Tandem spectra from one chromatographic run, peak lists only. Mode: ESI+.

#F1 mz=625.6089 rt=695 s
608.309 8
607.344 39
543.992 17
542.989 100
542.006 23
540.985 94
313.041 12
296.086 9
294.989 30
278.073 23
277.078 74
267.068 11
259.113 11
241.100 10

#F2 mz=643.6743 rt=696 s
625.391 12
625.179 18
598.187 45
597.216 100
580.168 15
579.210 47
463.079 12
462.065 15
460.987 51
390.995 20
329.995 21
329.000 63
314.988 21
311.023 22

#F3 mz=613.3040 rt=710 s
597.209 47
563.179 5
541.550 4
533.116 30
532.111 100
531.114 47
530.725 9
460.999 10
410.929 9
408.938 7
370.974 4
308.021 5
306.923 4

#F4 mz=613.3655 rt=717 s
596.445 10
567.259 28
533.164 14
532.904 10
532.156 100
531.106 64
530.612 10
520.247 9
479.251 12
436.952 12
411.901 12
410.987 10
371.132 21
306.946 17

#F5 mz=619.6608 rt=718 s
603.221 11
602.209 40
601.193 100
486.081 8
485.055 17

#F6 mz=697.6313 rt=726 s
680.489 10
679.245 5
635.264 6
631.309 5
614.958 15
565.131 6
564.214 21
563.194 100
556.234 7
419.896 12
418.945 59
303.041 7
290.053 5
262.977 11

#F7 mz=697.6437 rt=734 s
695.293 47
679.279 26
677.326 22
631.352 17
615.958 19
614.999 100
561.254 24
439.082 16
422.998 26
418.955 79
384.079 20
310.897 18
300.994 28
262.999 24

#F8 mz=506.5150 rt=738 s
423.929 15
422.959 9
422.026 5
342.007 19
339.964 7
269.124 11
268.161 100
266.196 10
256.120 11

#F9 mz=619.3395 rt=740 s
617.353 34
602.291 15
602.102 31
601.229 100
599.902 16
571.222 15
561.241 15
537.055 21
536.150 22
535.096 45
515.334 12
486.017 15
485.129 28
385.855 23

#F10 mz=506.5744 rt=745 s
424.012 7
423.689 6
422.949 12
341.920 8
340.976 5
338.980 10
269.095 20
268.150 100
266.154 5

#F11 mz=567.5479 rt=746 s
519.075 20
480.087 29
479.104 96
424.080 7
423.085 15
400.050 27
399.048 100
353.020 10
334.969 14
295.022 14
277.070 17
267.056 9
220.957 9
207.020 9

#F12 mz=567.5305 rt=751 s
549.023 28
509.037 42
480.120 71
479.128 100
433.116 27
423.007 37
399.102 84
396.368 27
382.048 27
327.177 28
295.103 38
283.087 56
277.067 33
220.923 50

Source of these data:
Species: Fungi
Acquired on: amaZon X
Preparation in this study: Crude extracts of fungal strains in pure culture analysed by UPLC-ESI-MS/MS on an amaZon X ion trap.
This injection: setting: root endosphere isolate; material: crude extract of pure fungal culture; method: UPLC-ESI-MS/MS, amaZon X
Dataset: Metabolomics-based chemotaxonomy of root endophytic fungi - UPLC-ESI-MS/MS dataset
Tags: Endophytes, Fungi
